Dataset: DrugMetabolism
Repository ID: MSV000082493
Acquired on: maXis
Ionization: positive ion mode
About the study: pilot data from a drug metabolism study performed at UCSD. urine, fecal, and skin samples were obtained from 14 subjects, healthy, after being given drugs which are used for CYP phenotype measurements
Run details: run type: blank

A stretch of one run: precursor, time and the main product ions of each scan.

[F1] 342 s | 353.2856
75.026(9)
77.005(10)
95.017(12)
111.061(5)
113.078(11)
117.074(9)
127.093(7)
131.088(12)
139.152(4)
145.102(4)
147.085(7)
295.281(15)
313.293(37)
314.297(5)
331.303(100)
332.306(16)
349.312(11)
353.281(54)

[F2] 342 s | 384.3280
76.028(8)
156.136(8)
174.990(8)
211.095(7)
229.115(10)
241.152(6)
265.144(6)
319.134(8)
321.294(10)
321.971(9)
338.339(6)
338.359(7)
351.795(8)
359.332(5)
361.797(7)
382.297(15)
382.333(24)
384.329(100)

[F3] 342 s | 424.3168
127.057(5)
147.082(6)
175.978(3)
181.024(7)
195.098(6)
317.130(6)
319.675(5)
358.314(4)
360.212(5)
385.239(4)
389.324(5)
422.146(5)
422.188(10)
422.323(4)
424.318(100)

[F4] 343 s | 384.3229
83.008(9)
127.092(13)
128.955(9)
133.052(10)
143.088(5)
197.121(8)
229.092(9)
231.817(12)
238.116(5)
248.920(8)
327.142(6)
338.347(12)
352.312(6)
354.305(5)
380.418(11)
382.261(6)
382.302(21)
384.328(100)

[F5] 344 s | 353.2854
75.029(4)
77.006(22)
79.021(5)
93.037(6)
99.063(4)
101.042(4)
113.082(7)
117.075(7)
131.090(12)
135.086(6)
147.084(6)
295.283(7)
313.295(28)
314.294(5)
331.303(100)
332.308(16)
349.309(9)
353.282(81)

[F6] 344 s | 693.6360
123.048(24)
183.045(37)
193.979(26)
195.071(42)
201.981(23)
227.090(22)
285.101(22)
331.301(31)
524.916(69)
525.411(41)
525.909(54)
526.410(32)
675.208(27)
675.607(100)
676.599(35)
677.603(43)
690.537(26)
691.493(46)

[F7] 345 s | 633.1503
167.057(1)
223.061(4)
282.067(1)
285.007(2)
300.060(1)
301.055(1)
348.296(1)
355.070(2)
356.068(2)
357.072(1)
358.065(2)
361.025(1)
371.099(2)
372.105(1)
373.100(4)
447.122(3)
630.496(1)
633.150(100)

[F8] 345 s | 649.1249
123.012(20)
239.090(12)
267.271(14)
321.167(10)
341.758(12)
355.059(23)
415.036(11)
418.998(10)
516.382(12)
517.383(10)
645.448(10)
645.549(12)
645.607(10)
646.580(12)
647.382(20)
647.439(26)
647.483(12)
649.121(100)

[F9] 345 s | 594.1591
175.959(9)
221.083(7)
225.043(6)
239.093(9)
281.048(14)
285.007(13)
299.062(30)
300.068(12)
353.262(8)
354.965(8)
355.068(100)
356.073(22)
357.072(41)
358.074(12)
373.080(10)
401.216(8)
475.206(7)
591.323(7)

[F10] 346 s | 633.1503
223.067(1)
224.062(1)
225.043(1)
225.067(1)
298.080(1)
299.069(1)
302.057(1)
355.067(1)
356.070(1)
357.066(3)
371.099(2)
372.105(2)
373.100(5)
374.098(1)
375.078(1)
432.089(1)
447.115(2)
633.151(100)

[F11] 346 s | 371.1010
91.060(13)
138.057(5)
255.065(5)
266.998(17)
281.054(13)
285.009(53)
286.012(15)
324.680(6)
331.309(13)
332.308(5)
335.912(6)
351.011(7)
355.072(100)
356.065(34)
357.070(17)
368.876(6)
369.264(6)
369.326(12)

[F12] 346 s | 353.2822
77.006(12)
79.021(6)
95.015(8)
99.062(11)
101.040(6)
121.067(8)
131.090(10)
141.112(6)
145.106(6)
147.085(9)
295.284(16)
313.296(32)
314.289(6)
331.301(100)
332.306(31)
333.311(6)
349.311(12)
353.280(58)

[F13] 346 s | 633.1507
223.069(1)
224.062(2)
225.060(3)
298.084(1)
299.076(1)
301.065(1)
355.076(1)
356.065(1)
357.067(4)
371.096(1)
372.102(2)
373.101(3)
374.100(2)
375.095(1)
431.089(1)
445.118(1)
447.119(2)
633.150(100)

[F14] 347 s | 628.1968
223.063(38)
224.064(18)
266.997(19)
281.050(14)
285.006(15)
297.078(16)
299.061(35)
355.069(100)
356.069(23)
357.069(39)
359.024(21)
371.099(86)
372.101(41)
373.097(22)
430.090(18)
445.122(14)
446.117(20)
447.117(14)

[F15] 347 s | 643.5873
118.997(4)
156.026(7)
161.043(4)
171.013(5)
227.125(8)
286.706(4)
302.922(5)
322.248(6)
373.290(14)
391.310(16)
392.302(10)
439.192(4)
475.198(6)
628.706(5)
640.008(6)
641.339(11)
641.484(16)
643.587(100)

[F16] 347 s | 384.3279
113.077(11)
145.008(8)
145.044(8)
194.049(8)
242.144(7)
253.137(9)
267.236(8)
320.985(9)
338.353(12)
339.335(8)
351.295(8)
351.789(9)
373.273(8)
382.260(8)
382.286(8)
382.337(16)
382.412(11)
384.331(100)

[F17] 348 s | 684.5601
353.285(100)
354.287(32)
355.288(11)

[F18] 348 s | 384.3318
80.933(3)
85.068(3)
145.116(3)
153.113(4)
245.122(3)
252.875(3)
265.111(3)
266.244(3)
338.297(4)
339.350(4)
350.270(3)
351.809(7)
365.311(5)
382.151(3)
382.263(4)
382.296(17)
382.336(8)
384.328(100)

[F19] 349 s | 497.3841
167.044(6)
196.876(7)
198.188(5)
223.116(9)
299.819(7)
309.168(4)
367.794(4)
381.800(8)
411.831(5)
418.933(5)
451.868(5)
459.823(6)
472.078(5)
475.408(13)
494.310(6)
495.232(5)
495.351(7)
497.381(100)

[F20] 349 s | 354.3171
75.028(9)
77.006(16)
79.021(8)
95.016(9)
99.063(11)
99.119(5)
113.079(5)
117.072(8)
118.071(5)
131.088(19)
135.083(6)
251.279(6)
295.281(13)
313.292(51)
331.302(100)
332.305(30)
349.321(10)
354.320(65)

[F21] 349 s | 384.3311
77.005(4)
135.081(4)
159.125(6)
160.024(5)
210.119(4)
240.159(5)
259.085(7)
268.797(4)
277.008(4)
282.269(6)
287.069(4)
304.165(4)
338.343(6)
352.300(5)
381.298(5)
382.250(6)
382.330(26)
384.331(100)

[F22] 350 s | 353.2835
75.025(4)
77.007(7)
85.046(5)
95.016(4)
101.041(5)
113.079(14)
117.073(14)
131.088(19)
132.090(4)
147.083(14)
148.093(4)
295.281(17)
313.293(40)
314.301(13)
331.303(100)
332.302(23)
349.310(8)
353.282(50)

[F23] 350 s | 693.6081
252.983(9)
286.815(7)
307.154(6)
332.303(11)
335.696(6)
337.850(6)
377.280(6)
482.860(7)
524.396(9)
524.906(17)
525.911(12)
671.624(8)
675.594(25)
676.596(7)
677.620(10)
678.598(6)
690.542(7)
693.614(100)

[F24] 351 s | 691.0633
130.979(30)
184.074(32)
273.153(29)
331.303(69)
353.270(34)
368.085(32)
368.776(38)
522.915(76)
524.412(52)
524.905(32)
524.936(34)
525.413(38)
526.412(100)
675.644(29)
676.591(42)
689.370(30)
689.452(37)
689.518(51)

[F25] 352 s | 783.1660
223.067(12)
268.997(12)
281.047(9)
299.076(12)
333.756(11)
371.076(13)
371.101(9)
418.182(9)
467.465(9)
602.165(16)
602.764(10)
630.596(10)
692.059(9)
749.444(14)
779.545(9)
781.188(20)
781.391(9)
783.175(100)

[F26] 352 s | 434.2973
101.069(29)
164.992(52)
178.998(44)
179.994(26)
180.981(100)
194.996(42)
197.009(89)
214.984(52)
228.990(28)
249.166(46)
263.092(26)
265.068(27)
267.091(85)
281.105(95)
283.081(54)
317.211(24)
339.288(22)
342.193(22)

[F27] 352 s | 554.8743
173.968(9)
177.107(10)
223.062(12)
224.051(10)
246.989(10)
249.970(9)
309.129(10)
351.215(11)
393.310(9)
428.018(12)
500.835(11)
518.288(11)
551.265(11)
551.632(100)
552.458(15)
552.633(15)
553.324(9)
554.871(54)

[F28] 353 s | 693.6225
127.025(6)
251.978(6)
331.302(7)
364.288(6)
368.246(5)
377.779(6)
439.315(7)
524.916(8)
525.407(9)
529.435(10)
530.915(6)
546.407(5)
675.601(15)
676.605(6)
677.608(9)
678.600(16)
691.484(6)
693.613(100)

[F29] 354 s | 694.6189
111.121(5)
127.033(5)
223.877(4)
277.216(5)
439.333(5)
440.315(4)
471.368(6)
476.854(5)
516.167(4)
524.409(5)
530.448(6)
650.757(5)
675.609(25)
676.607(15)
677.584(13)
678.595(5)
691.479(8)
694.616(100)

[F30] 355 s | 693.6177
291.228(3)
305.121(4)
311.294(3)
439.312(3)
458.769(3)
493.680(3)
516.143(3)
563.328(4)
575.373(3)
587.943(4)
656.356(4)
675.005(4)
675.605(18)
676.610(13)
677.412(3)
677.597(9)
691.208(3)
693.613(100)

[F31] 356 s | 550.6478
139.037(81)
140.902(79)
169.054(71)
181.125(62)
188.985(60)
233.017(60)
327.828(54)
332.793(56)
335.280(54)
348.289(73)
378.257(65)
406.268(62)
413.254(71)
425.334(54)
449.694(65)
490.950(56)
490.985(83)
548.049(100)

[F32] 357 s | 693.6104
146.986(4)
185.892(3)
193.090(3)
243.046(3)
273.110(3)
341.135(4)
354.809(3)
370.719(3)
413.271(3)
525.282(4)
537.400(3)
675.605(7)
676.593(6)
677.608(6)
678.577(4)
690.444(3)
691.480(3)
693.613(100)

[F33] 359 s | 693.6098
122.932(3)
193.201(3)
196.863(3)
211.096(3)
311.301(3)
364.780(3)
408.831(4)
574.573(3)
632.548(3)
654.317(2)
675.599(9)
676.619(12)
677.576(4)
687.504(3)
690.513(5)
691.439(4)
691.631(3)
693.615(100)

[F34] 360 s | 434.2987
164.986(38)
179.001(31)
194.996(46)
198.014(24)
198.992(19)
206.006(17)
210.990(29)
213.005(31)
228.998(26)
231.015(17)
238.956(22)
249.075(15)
265.081(15)
267.088(38)
281.102(17)
283.100(25)
374.960(16)
434.298(100)

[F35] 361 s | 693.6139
199.011(4)
213.131(3)
297.258(3)
364.192(5)
377.312(4)
417.758(4)
439.328(6)
467.866(4)
488.190(4)
572.948(3)
581.085(4)
637.420(3)
675.600(20)
676.608(8)
677.626(5)
690.486(4)
690.523(12)
693.614(100)

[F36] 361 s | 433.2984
107.966(8)
179.000(12)
180.981(27)
182.957(7)
182.978(8)
182.995(7)
194.995(8)
196.980(9)
198.994(12)
213.007(13)
215.005(8)
229.001(15)
249.080(7)
265.084(9)
267.044(9)
281.107(9)
351.177(7)
433.298(100)

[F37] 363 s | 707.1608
111.006(6)
181.081(5)
254.821(5)
284.806(4)
299.061(7)
311.295(5)
356.058(4)
358.747(4)
369.717(5)
372.112(4)
431.099(5)
505.904(5)
508.069(4)
532.381(7)
643.402(5)
643.999(5)
705.511(4)
707.169(100)

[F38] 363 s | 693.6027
177.113(20)
182.972(20)
213.055(22)
275.000(31)
358.070(18)
358.786(29)
417.691(20)
429.792(21)
439.321(60)
441.282(20)
465.253(20)
575.508(20)
641.217(22)
675.603(95)
676.605(100)
677.578(20)
677.621(40)
678.594(37)

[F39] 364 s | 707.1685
149.044(1)
223.060(1)
281.049(1)
282.048(2)
299.064(1)
355.071(2)
356.075(1)
357.068(3)
358.067(1)
361.028(1)
371.103(4)
372.101(3)
373.106(2)
374.105(2)
431.088(2)
445.118(1)
447.117(1)
707.169(100)

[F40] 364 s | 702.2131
223.063(56)
225.043(15)
281.052(22)
285.008(22)
297.080(22)
299.062(31)
341.014(21)
355.068(100)
356.072(40)
357.067(27)
359.030(43)
371.101(95)
372.099(42)
373.102(21)
429.087(57)
430.090(21)
445.124(46)
446.119(26)

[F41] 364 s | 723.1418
80.950(4)
108.921(4)
281.058(4)
363.806(5)
419.905(4)
421.464(4)
429.079(6)
437.023(4)
437.193(4)
512.957(4)
525.418(4)
527.220(5)
573.666(4)
577.353(4)
663.465(8)
719.443(4)
721.502(8)
723.145(100)

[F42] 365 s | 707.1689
223.061(2)
297.083(1)
299.073(2)
301.064(1)
355.070(3)
356.067(1)
357.068(4)
358.065(1)
371.101(3)
372.102(2)
373.098(5)
374.099(2)
429.091(2)
430.089(1)
431.086(2)
445.122(1)
447.125(2)
707.169(100)

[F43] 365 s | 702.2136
223.063(62)
267.001(17)
281.048(26)
285.010(23)
297.080(27)
299.062(32)
341.017(12)
355.070(100)
356.069(40)
357.068(23)
359.027(26)
371.102(99)
372.102(30)
373.100(26)
429.089(48)
430.090(19)
445.120(41)
446.116(12)

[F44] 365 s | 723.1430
161.020(12)
257.957(7)
281.056(6)
299.057(6)
333.279(6)
393.017(6)
412.224(7)
489.052(8)
546.580(6)
552.891(10)
611.468(8)
663.453(7)
683.083(6)
685.424(9)
686.441(8)
690.240(6)
720.415(11)
723.145(100)

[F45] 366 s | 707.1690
223.065(1)
224.064(1)
281.052(1)
285.015(1)
299.071(1)
355.069(2)
356.066(2)
357.065(2)
371.098(3)
372.101(2)
373.097(3)
429.092(1)
431.093(1)
432.088(1)
446.124(2)
447.121(1)
448.116(1)
707.169(100)

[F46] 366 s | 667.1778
80.947(16)
149.058(17)
221.084(53)
225.041(35)
239.094(53)
240.093(20)
251.136(16)
269.994(15)
281.052(27)
355.070(30)
356.077(21)
357.070(24)
359.027(49)
361.026(20)
429.093(100)
430.083(38)
431.088(18)
497.394(16)

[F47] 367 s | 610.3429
97.096(61)
216.919(36)
242.844(44)
254.033(50)
267.120(50)
340.770(44)
355.063(38)
371.110(55)
397.012(48)
420.248(39)
438.848(38)
440.988(36)
445.155(47)
446.304(100)
600.608(39)
607.304(44)
607.438(36)
610.352(89)

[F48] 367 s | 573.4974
80.947(6)
115.079(4)
190.895(4)
223.883(5)
252.803(5)
331.068(5)
342.778(4)
349.258(5)
428.964(5)
434.065(4)
456.718(4)
457.190(6)
485.809(5)
532.822(6)
550.950(5)
571.374(5)
571.418(6)
573.499(100)

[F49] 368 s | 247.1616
124.032(2)
124.055(5)
124.087(100)
125.092(6)
148.087(14)
165.114(14)
189.050(4)
189.118(11)

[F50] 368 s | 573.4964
82.945(7)
117.957(6)
245.850(6)
281.243(11)
289.942(6)
291.182(10)
315.175(7)
360.864(5)
363.132(5)
370.995(7)
394.918(7)
403.084(7)
415.272(7)
421.811(7)
487.242(8)
492.796(9)
571.457(9)
573.496(100)

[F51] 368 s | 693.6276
80.944(44)
196.866(69)
300.164(47)
330.314(48)
347.795(51)
366.971(52)
388.037(49)
399.045(62)
439.334(51)
473.281(47)
494.828(47)
559.523(79)
576.354(49)
629.095(52)
652.940(48)
675.613(100)
676.607(88)
678.573(48)

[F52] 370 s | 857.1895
195.975(7)
289.139(7)
300.065(12)
327.827(7)
358.885(6)
399.248(7)
465.426(7)
520.773(7)
559.511(8)
576.358(6)
588.626(6)
751.998(6)
773.974(6)
783.021(6)
825.630(7)
854.594(7)
855.208(11)
857.184(100)

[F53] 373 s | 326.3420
80.947(7)
90.978(9)
98.923(5)
109.024(5)
119.965(4)
138.908(4)
234.001(4)
242.838(5)
243.889(7)
266.185(4)
281.907(4)
285.068(7)
287.144(5)
295.110(6)
296.182(6)
308.758(5)
324.338(5)
326.342(100)

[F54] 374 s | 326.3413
138.903(4)
152.993(3)
158.963(3)
213.089(4)
228.168(5)
245.884(3)
259.982(3)
262.910(3)
264.026(4)
284.173(5)
284.326(5)
284.811(3)
292.118(3)
299.173(4)
302.185(4)
305.190(7)
311.833(4)
326.342(100)

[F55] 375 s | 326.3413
80.950(15)
84.094(8)
123.082(12)
184.002(7)
199.898(7)
212.876(8)
233.900(8)
246.876(12)
261.895(6)
263.890(13)
269.106(11)
285.068(7)
286.987(8)
295.683(10)
296.054(11)
304.686(9)
312.068(7)
326.342(100)

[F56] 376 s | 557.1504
118.087(9)
140.017(8)
204.064(8)
226.960(8)
285.005(8)
327.942(8)
373.088(10)
382.750(7)
405.999(9)
420.445(11)
439.198(10)
510.731(9)
514.977(7)
515.007(10)
518.362(9)
533.305(8)
555.045(10)
557.153(100)

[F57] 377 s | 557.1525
80.947(29)
85.101(14)
107.970(11)
167.930(11)
208.890(12)
218.013(13)
219.067(12)
223.886(17)
242.836(11)
246.043(12)
275.077(15)
309.202(13)
483.863(11)
493.064(16)
508.387(13)
554.369(16)
554.463(11)
557.149(100)

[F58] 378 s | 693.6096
122.015(4)
294.248(3)
342.797(3)
355.894(3)
435.112(3)
439.312(10)
462.175(3)
468.332(3)
496.652(3)
580.765(4)
634.157(3)
650.002(3)
652.262(3)
675.592(11)
676.602(4)
677.607(6)
678.581(5)
693.614(100)

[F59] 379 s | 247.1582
80.947(14)
107.969(13)
124.055(6)
124.087(100)
125.094(11)
163.002(5)
165.113(4)
189.117(10)
199.990(6)
206.145(6)

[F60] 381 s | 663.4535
130.942(13)
137.126(13)
224.159(14)
244.938(10)
383.145(11)
435.002(13)
495.263(60)
496.270(20)
496.914(11)
551.235(15)
551.325(29)
576.388(12)
579.945(12)
607.381(44)
607.454(11)
608.398(26)
645.549(13)
663.459(100)

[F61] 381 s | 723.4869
300.901(4)
319.118(4)
386.977(5)
416.696(3)
426.972(5)
496.261(4)
551.331(3)
552.329(5)
599.319(4)
607.395(9)
608.411(4)
663.454(28)
664.456(21)
665.461(6)
685.129(3)
685.436(100)
686.443(19)
687.457(5)

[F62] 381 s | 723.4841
309.956(3)
430.236(3)
439.195(4)
480.739(3)
495.269(8)
551.320(9)
552.342(5)
607.389(24)
608.387(11)
619.343(3)
647.524(3)
663.457(25)
664.457(18)
665.474(4)
685.435(100)
686.434(18)
687.444(5)
693.746(3)

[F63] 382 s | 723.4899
327.072(3)
439.199(7)
495.261(14)
496.269(7)
498.386(3)
551.325(16)
552.329(7)
576.839(4)
607.396(12)
608.393(3)
663.455(40)
664.452(15)
665.458(8)
685.434(100)
686.440(36)
687.451(7)
721.383(3)
721.630(4)

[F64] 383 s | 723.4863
383.147(3)
439.203(3)
495.269(11)
551.333(8)
552.336(2)
607.391(17)
608.396(9)
663.454(43)
664.458(14)
665.457(4)
685.436(100)
685.549(2)
686.439(31)
687.441(4)

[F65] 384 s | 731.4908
207.094(8)
235.202(6)
283.838(9)
366.769(7)
440.207(11)
503.217(10)
531.039(8)
563.789(8)
605.250(7)
611.195(9)
672.217(6)
675.813(7)
685.419(7)
686.446(79)
686.994(8)
687.443(100)
688.445(34)
728.313(7)

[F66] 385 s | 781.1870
223.065(6)
225.044(4)
282.051(4)
298.084(5)
299.057(4)
300.065(7)
342.009(6)
355.070(11)
356.070(6)
357.063(5)
371.100(7)
372.107(4)
373.091(4)
430.092(5)
445.116(4)
447.110(9)
449.125(4)
781.189(100)

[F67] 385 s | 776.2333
223.064(27)
224.069(9)
281.047(16)
285.009(20)
297.083(24)
299.061(26)
355.069(100)
356.069(19)
357.062(11)
359.034(24)
371.100(62)
372.099(17)
373.097(24)
429.093(29)
430.083(14)
446.121(19)
503.108(24)
504.102(10)

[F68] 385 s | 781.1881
223.063(3)
224.065(3)
299.058(5)
300.063(4)
355.067(7)
356.067(6)
357.068(5)
358.067(2)
359.027(2)
371.101(9)
372.100(10)
373.098(6)
429.091(2)
445.116(3)
446.128(3)
447.117(3)
505.111(2)
781.189(100)

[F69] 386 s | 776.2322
223.066(28)
267.001(17)
281.050(21)
285.007(16)
297.083(28)
299.061(45)
341.016(18)
355.070(88)
356.073(20)
357.066(19)
359.027(30)
371.101(100)
372.103(32)
373.091(17)
429.089(38)
445.120(40)
446.124(17)
503.107(15)

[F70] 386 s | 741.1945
149.045(17)
167.055(10)
221.084(12)
239.094(17)
281.050(30)
299.060(100)
300.063(27)
341.017(12)
355.066(20)
359.028(25)
415.037(20)
416.041(12)
417.031(13)
429.092(38)
430.086(12)
431.082(14)
503.108(41)
504.105(20)

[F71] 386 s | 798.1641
195.105(11)
205.012(12)
221.085(13)
281.047(20)
334.993(11)
359.060(17)
369.006(12)
374.249(12)
465.912(11)
503.102(18)
529.131(14)
563.030(12)
584.719(11)
685.429(17)
686.450(14)
757.345(13)
781.023(11)
798.161(100)

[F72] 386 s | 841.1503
241.962(9)
329.784(7)
464.218(7)
502.975(10)
536.298(7)
611.978(8)
664.244(7)
674.148(7)
781.185(100)
781.980(7)
782.202(60)
783.181(25)
784.169(15)
785.199(11)
786.163(9)
839.148(9)
839.344(10)
839.463(9)

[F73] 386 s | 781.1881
223.064(5)
281.050(3)
299.065(4)
355.068(7)
356.070(4)
357.069(7)
358.072(2)
359.027(2)
371.103(7)
372.102(4)
373.099(6)
374.102(3)
429.086(2)
430.090(3)
445.125(3)
446.120(3)
447.120(3)
781.187(100)

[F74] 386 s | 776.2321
149.044(14)
223.064(49)
281.052(19)
297.083(22)
299.064(53)
300.059(13)
355.070(100)
356.070(31)
357.068(20)
359.028(21)
371.101(85)
372.104(32)
373.098(23)
429.088(32)
430.085(15)
445.116(37)
446.122(17)
503.106(27)
